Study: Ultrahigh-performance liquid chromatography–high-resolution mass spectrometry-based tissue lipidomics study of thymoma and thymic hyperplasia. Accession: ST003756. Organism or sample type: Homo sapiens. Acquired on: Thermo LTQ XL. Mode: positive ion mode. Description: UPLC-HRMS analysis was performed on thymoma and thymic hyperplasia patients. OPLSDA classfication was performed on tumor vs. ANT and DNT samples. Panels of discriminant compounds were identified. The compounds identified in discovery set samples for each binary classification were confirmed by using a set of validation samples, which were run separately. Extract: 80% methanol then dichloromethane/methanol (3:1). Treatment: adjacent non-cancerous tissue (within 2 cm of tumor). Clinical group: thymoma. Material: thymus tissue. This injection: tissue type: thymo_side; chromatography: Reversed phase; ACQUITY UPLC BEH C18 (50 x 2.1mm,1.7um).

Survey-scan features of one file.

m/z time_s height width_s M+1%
125.986 11 4.8e4 17 -
114.066 16 5.9e4 12 -
429.397 19 1.1e4 21 -
114.066 20 6.8e4 10 -
116.143 20 4.1e4 10 -
452.384 22 9.2e3 24 -
332.331 23 1.8e4 17 -
102.129 23 6.2e3 12 -
330.337 24 1.6e4 26 -
368.425 25 6.4e3 22 -
358.368 26 3.1e4 15 -
1194.646 26 1.9e4 4 81
382.332 26 1.4e4 14 -
1194.393 26 1.4e4 5 101
412.378 26 1.3e4 5 -
956.120 26 1.3e4 6 -
675.675 26 1.3e4 3 -
956.319 26 1.2e4 4 -
1030.811 26 9.9e3 4 -
443.395 26 7.8e3 13 -
137.045 27 2.9e4 5 -
767.687 27 2.7e4 3 -
1000.057 27 8.5e3 6 -
182.104 28 2.6e4 4 -
106.086 28 1.5e4 7 -
248.150 29 3.1e4 5 -
144.102 29 2.7e4 7 -
129.065 29 1.3e4 5 -
729.411 29 1.0e4 8 -
606.368 29 7.5e3 5 -
520.339 29 7.4e3 6 -
432.279 30 7.0e4 6 20
437.234 30 6.6e4 5 -
249.156 30 6.1e4 3 -
476.304 30 4.7e4 6 25
481.260 30 4.2e4 5 -
358.201 30 3.6e4 6 21
243.184 30 3.3e4 4 -
384.353 30 3.1e4 9 33
160.133 30 2.8e4 7 -
432.286 30 2.6e4 6 -
218.139 30 2.5e4 6 -
229.155 30 2.3e4 5 -
525.286 30 2.1e4 4 -
338.329 30 1.6e4 14 -
564.357 30 1.6e4 6 -
246.170 30 1.6e4 6 -
176.128 30 8.2e3 5 -
315.491 30 7.9e3 3 -
103.799 30 7.0e3 5 -
138.906 31 7.1e4 4 -
182.081 31 5.6e4 7 -
241.155 31 4.4e4 5 -
256.176 31 4.1e4 5 -
123.971 31 3.5e4 4 -
169.986 31 3.0e4 6 -
150.104 31 2.9e4 4 -
280.092 31 2.8e4 5 -
140.903 31 2.8e4 4 -
143.048 31 2.8e4 4 -
437.241 31 2.7e4 5 -
218.920 31 2.6e4 4 -
206.894 31 2.5e4 4 -
191.040 31 2.4e4 4 -
239.150 31 2.3e4 3 -
176.066 31 2.2e4 5 -
232.155 31 2.1e4 5 -
196.865 31 1.9e4 4 -
520.330 31 1.9e4 6 -
198.862 31 1.9e4 4 -
150.932 31 1.6e4 6 -
226.105 31 1.3e4 4 -
120.101 31 1.0e4 6 -
160.035 31 8.7e3 4 -
104.416 31 6.5e3 4 -
121.974 32 6.9e4 5 -
217.105 32 6.7e4 4 -
184.094 32 6.1e4 4 -
497.234 32 5.1e4 6 -
232.897 32 4.8e4 5 -
177.135 32 4.6e4 4 -
148.004 32 4.4e4 4 -
409.189 32 4.1e4 6 -
422.302 32 3.6e4 7 35
172.094 32 3.0e4 4 -
194.115 32 2.7e4 4 -
541.260 32 2.6e4 5 -
176.011 32 2.6e4 4 -
160.134 32 2.4e4 8 -
422.308 32 2.3e4 5 -
150.105 32 2.3e4 5 -
203.150 32 2.1e4 4 -
222.868 32 2.0e4 5 -
195.123 32 1.9e4 7 -
169.058 32 1.8e4 7 -
210.050 32 1.7e4 4 -
585.286 32 1.5e4 5 -
188.128 32 1.5e4 7 -
200.165 32 1.5e4 4 -
310.913 32 1.4e4 4 -
